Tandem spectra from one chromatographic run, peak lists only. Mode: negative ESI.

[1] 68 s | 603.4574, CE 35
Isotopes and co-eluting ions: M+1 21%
[133.065, 50] [177.055, 72] [227.201, 312] [228.205, 173] [374.244, 773] [375.248, 999] [376.250, 40]

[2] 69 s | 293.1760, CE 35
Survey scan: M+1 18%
[71.013, 57] [177.092, 50] [192.115, 86] [193.159, 67] [205.123, 78] [220.146, 466] [221.154, 999] [236.105, 579] [293.177, 66]

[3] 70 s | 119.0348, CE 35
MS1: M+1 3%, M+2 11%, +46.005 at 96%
[59.014, 999]

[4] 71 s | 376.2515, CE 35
[59.013, 8] [61.988, 22] [232.109, 18] [233.112, 27] [234.115, 16] [290.185, 14] [291.189, 16] [292.193, 14] [312.251, 5] [317.170, 5] [318.171, 6] [360.218, 7] [376.250, 999]

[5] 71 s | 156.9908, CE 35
[59.014, 999]

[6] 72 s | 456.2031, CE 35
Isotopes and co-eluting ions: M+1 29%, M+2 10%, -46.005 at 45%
[59.013, 574] [61.988, 913] [80.916, 828] [149.984, 463] [149.994, 476] [227.201, 977] [228.204, 999] [323.960, 400] [408.200, 469]

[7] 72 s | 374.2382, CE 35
[101.060, 142] [232.109, 999] [289.179, 277] [290.187, 481] [316.166, 222] [358.213, 121]

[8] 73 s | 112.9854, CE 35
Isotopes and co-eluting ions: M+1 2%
[68.995, 999]

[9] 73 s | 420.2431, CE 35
[374.244, 999] [375.247, 93]

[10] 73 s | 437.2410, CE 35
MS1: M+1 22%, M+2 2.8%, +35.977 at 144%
[61.988, 999]

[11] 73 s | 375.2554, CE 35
[59.013, 176] [61.988, 178] [232.109, 999] [233.112, 800] [289.179, 149] [290.185, 425] [291.191, 608] [317.169, 236]

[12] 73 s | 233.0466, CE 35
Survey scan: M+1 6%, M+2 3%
[59.014, 999]

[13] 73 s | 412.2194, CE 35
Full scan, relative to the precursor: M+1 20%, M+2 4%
[50.984, 137] [59.013, 425] [61.988, 999] [112.985, 164] [114.094, 136] [135.920, 247] [162.939, 402] [168.805, 187] [281.735, 158] [295.049, 155]

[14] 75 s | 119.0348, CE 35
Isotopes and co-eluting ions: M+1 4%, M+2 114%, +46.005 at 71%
[59.014, 999]

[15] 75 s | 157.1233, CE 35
[59.014, 999]

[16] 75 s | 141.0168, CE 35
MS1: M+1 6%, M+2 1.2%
[59.013, 999]

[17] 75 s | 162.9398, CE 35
[61.988, 999] [91.055, 56]

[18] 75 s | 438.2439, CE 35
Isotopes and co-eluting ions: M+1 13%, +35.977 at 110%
[61.988, 999]

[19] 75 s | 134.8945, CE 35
[80.101, 60] [83.986, 67] [92.026, 122] [93.034, 76] [99.925, 362] [124.089, 66] [126.104, 60] [134.894, 999]

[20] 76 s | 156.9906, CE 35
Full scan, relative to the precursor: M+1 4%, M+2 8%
[59.014, 999]

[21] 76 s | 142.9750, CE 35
[59.014, 999]

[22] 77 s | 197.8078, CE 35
[51.003, 285] [59.013, 770] [69.011, 273] [69.066, 304] [88.126, 306] [98.011, 386] [107.135, 310] [129.824, 300] [146.028, 296] [162.839, 999] [165.077, 341] [176.180, 357]

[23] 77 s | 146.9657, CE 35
[61.988, 999] [68.932, 172] [99.008, 571] [134.054, 135]

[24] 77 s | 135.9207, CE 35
[58.945, 240] [61.988, 999] [63.040, 250] [92.050, 518]

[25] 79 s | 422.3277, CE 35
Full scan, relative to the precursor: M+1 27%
[59.014, 999]

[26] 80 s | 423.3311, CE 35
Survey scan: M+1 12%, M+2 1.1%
[59.013, 999] [60.017, 79] [227.201, 324]

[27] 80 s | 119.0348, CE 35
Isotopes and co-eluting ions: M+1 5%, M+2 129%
[59.014, 999]

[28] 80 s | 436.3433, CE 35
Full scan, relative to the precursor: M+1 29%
[59.014, 586] [61.988, 526] [78.959, 392] [96.969, 62] [152.995, 999] [153.999, 128] [374.244, 149] [375.248, 152] [376.251, 707]

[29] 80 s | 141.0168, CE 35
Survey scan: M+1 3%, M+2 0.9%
[59.014, 999] [78.919, 82]

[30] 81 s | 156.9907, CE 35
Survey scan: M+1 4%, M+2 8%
[59.014, 999]

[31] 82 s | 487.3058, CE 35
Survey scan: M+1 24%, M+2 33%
[52.894, 10] [108.901, 11] [113.885, 11] [125.094, 11] [167.082, 12] [433.466, 12] [437.515, 11] [451.329, 21] [487.305, 999]

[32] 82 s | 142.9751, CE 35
[59.014, 999] [80.916, 135]

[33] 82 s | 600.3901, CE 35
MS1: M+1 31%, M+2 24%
[58.018, 25] [62.970, 24] [108.901, 22] [148.069, 29] [171.021, 23] [213.023, 28] [253.217, 32] [564.411, 41] [600.389, 999]

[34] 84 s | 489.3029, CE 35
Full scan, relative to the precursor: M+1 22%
[68.979, 42] [84.093, 39] [108.901, 90] [110.899, 47] [233.798, 41] [359.208, 42] [367.302, 43] [489.302, 999]

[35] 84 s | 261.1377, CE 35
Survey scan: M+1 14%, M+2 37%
[91.931, 413] [93.909, 456] [110.899, 999] [122.999, 460] [175.783, 476] [257.843, 476]

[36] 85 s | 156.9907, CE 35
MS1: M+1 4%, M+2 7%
[59.014, 999]

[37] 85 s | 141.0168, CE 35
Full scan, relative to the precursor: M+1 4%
[59.013, 999] [78.919, 91]

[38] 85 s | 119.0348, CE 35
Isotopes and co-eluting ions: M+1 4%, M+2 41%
[59.014, 999]

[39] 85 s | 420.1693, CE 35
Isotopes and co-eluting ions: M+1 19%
[78.918, 44] [80.916, 999] [374.244, 706]

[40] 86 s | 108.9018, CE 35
[52.069, 848] [53.545, 883] [81.668, 952] [81.789, 898] [83.894, 954] [83.963, 999] [105.433, 822]

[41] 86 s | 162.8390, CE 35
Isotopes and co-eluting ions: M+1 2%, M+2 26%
[53.379, 160] [58.819, 197] [65.430, 166] [75.274, 189] [89.693, 184] [115.082, 180] [115.436, 175] [119.372, 180] [162.839, 999]

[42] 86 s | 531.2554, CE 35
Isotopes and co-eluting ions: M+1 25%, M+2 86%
[78.919, 999] [110.898, 41]

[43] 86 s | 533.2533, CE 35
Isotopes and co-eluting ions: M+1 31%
[78.918, 45] [80.916, 999]

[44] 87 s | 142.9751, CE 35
[59.014, 999] [80.916, 102]

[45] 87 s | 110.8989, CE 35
[50.958, 974] [94.124, 969] [97.875, 999]

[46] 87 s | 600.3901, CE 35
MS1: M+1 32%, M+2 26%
[65.058, 69] [94.924, 58] [100.887, 78] [108.901, 114] [196.981, 62] [600.388, 999]

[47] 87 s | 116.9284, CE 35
[59.013, 193] [71.050, 158] [99.925, 999] [116.928, 822]

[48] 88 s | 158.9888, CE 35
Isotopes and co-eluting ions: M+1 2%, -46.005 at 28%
[59.013, 999] [61.018, 64]

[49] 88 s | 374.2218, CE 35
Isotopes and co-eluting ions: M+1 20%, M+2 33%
[59.013, 285] [65.011, 247] [68.054, 275] [92.927, 546] [94.924, 265] [97.058, 254] [108.901, 677] [110.899, 294] [118.930, 227] [152.816, 267] [228.891, 262] [232.109, 633] [234.080, 209] [374.222, 999]

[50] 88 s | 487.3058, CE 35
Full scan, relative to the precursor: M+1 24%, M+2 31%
[89.051, 25] [108.901, 89] [110.898, 66] [276.208, 25] [471.133, 34] [487.305, 999]

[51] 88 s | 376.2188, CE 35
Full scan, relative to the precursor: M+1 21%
[59.013, 537] [76.092, 437] [78.918, 999] [108.901, 502] [110.898, 750] [158.110, 423] [173.800, 471] [189.181, 485] [313.958, 476]

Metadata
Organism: Vibrio cholerae
Acquired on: Thermo Fusion Orbitrap
Run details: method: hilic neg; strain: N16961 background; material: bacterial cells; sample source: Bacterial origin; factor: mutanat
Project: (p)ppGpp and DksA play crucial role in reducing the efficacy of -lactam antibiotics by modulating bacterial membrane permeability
